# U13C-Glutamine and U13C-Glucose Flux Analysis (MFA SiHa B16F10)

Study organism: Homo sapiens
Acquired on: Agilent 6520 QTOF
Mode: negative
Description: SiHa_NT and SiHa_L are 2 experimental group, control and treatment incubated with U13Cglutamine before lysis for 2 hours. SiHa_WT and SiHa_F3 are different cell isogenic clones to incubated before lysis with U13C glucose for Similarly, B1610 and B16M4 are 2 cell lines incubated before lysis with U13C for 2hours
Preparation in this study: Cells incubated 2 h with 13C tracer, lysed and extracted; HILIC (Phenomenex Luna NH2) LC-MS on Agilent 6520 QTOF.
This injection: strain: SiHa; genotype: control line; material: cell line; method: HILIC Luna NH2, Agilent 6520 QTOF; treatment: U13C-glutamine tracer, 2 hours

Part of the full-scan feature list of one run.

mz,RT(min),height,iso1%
375.145,2.80,1.0e3,-
486.351,2.80,9.6e2,-
363.022,2.82,2.1e3,-
491.331,2.84,1.1e3,-
361.006,2.87,3.0e3,-
218.045,2.87,1.3e3,-
203.053,2.92,2.6e3,-
336.228,2.97,2.9e3,-
588.438,2.97,2.4e3,-
396.248,2.97,1.3e3,-
275.104,2.97,1.2e3,-
176.981,2.97,1.1e3,-
910.561,2.97,1.1e3,57
528.324,2.97,9.9e2,-
434.137,2.97,9.8e2,-
216.037,2.99,2.6e3,-
709.502,2.99,9.8e2,-
571.351,3.00,1.9e3,42
433.139,3.02,2.1e3,-
719.530,3.02,1.5e3,-
212.076,3.02,9.3e2,-
527.323,3.04,3.1e3,-
422.321,3.04,2.3e3,-
513.308,3.04,2.1e3,-
659.508,3.04,1.3e3,-
645.383,3.04,1.1e3,46
426.262,3.04,1.1e3,-
409.244,3.04,1.0e3,-
659.403,3.04,9.4e2,-
843.517,3.05,3.2e3,-
817.503,3.05,3.1e3,-
791.487,3.05,2.8e3,53
841.503,3.05,2.1e3,65
557.336,3.05,1.6e3,-
465.169,3.05,1.4e3,-
243.060,3.05,1.1e3,-
430.088,3.05,9.5e2,-
589.439,3.05,9.3e2,-
396.251,3.07,1.8e3,-
324.196,3.07,1.2e3,-
737.526,3.07,1.2e3,-
377.238,3.09,2.2e3,30
615.376,3.09,1.2e3,-
601.359,3.09,1.0e3,-
869.530,3.10,3.2e3,49
614.454,3.10,3.1e3,47
499.292,3.10,1.9e3,-
250.145,3.10,1.9e3,-
844.524,3.10,1.8e3,-
685.529,3.10,1.7e3,45
818.516,3.10,1.7e3,-
272.103,3.10,1.2e3,-
404.152,3.10,1.2e3,-
177.040,3.10,1.1e3,-
308.197,3.12,2.7e3,-
455.267,3.12,2.4e3,-
263.095,3.12,1.1e3,-
441.253,3.14,1.8e3,-
218.041,3.14,1.5e3,-
466.174,3.14,9.6e2,-
745.541,3.15,3.1e3,60
397.228,3.15,3.0e3,-
793.502,3.15,2.8e3,-
662.840,3.15,1.2e3,-
543.320,3.15,1.2e3,-
326.029,3.15,1.1e3,-
363.221,3.15,1.1e3,-
286.046,3.15,1.0e3,-
479.300,3.17,2.1e3,-
524.280,3.17,2.0e3,-
463.297,3.17,1.8e3,-
871.542,3.17,1.2e3,64
810.532,3.17,1.1e3,-
652.432,3.17,9.4e2,-
526.294,3.19,1.7e3,-
694.500,3.19,1.3e3,-
805.507,3.19,1.1e3,-
720.526,3.19,9.8e2,60
660.843,3.20,1.6e3,-
720.514,3.20,9.9e2,63
557.327,3.20,9.3e2,-
462.299,3.22,2.6e3,-
373.141,3.22,1.1e3,-
432.274,3.22,1.0e3,-
450.278,3.22,1.0e3,-
771.538,3.24,2.8e3,67
847.547,3.24,1.8e3,-
886.559,3.24,1.7e3,52
437.276,3.24,1.4e3,-
377.232,3.24,1.3e3,-
389.300,3.24,1.0e3,-
795.518,3.25,2.3e3,64
284.044,3.25,1.9e3,-
746.526,3.25,1.7e3,-
498.261,3.25,1.2e3,-
153.016,3.25,1.1e3,-
341.194,3.25,9.3e2,-
263.103,3.27,1.3e3,-
149.046,3.27,1.3e3,-
277.074,3.27,1.3e3,-
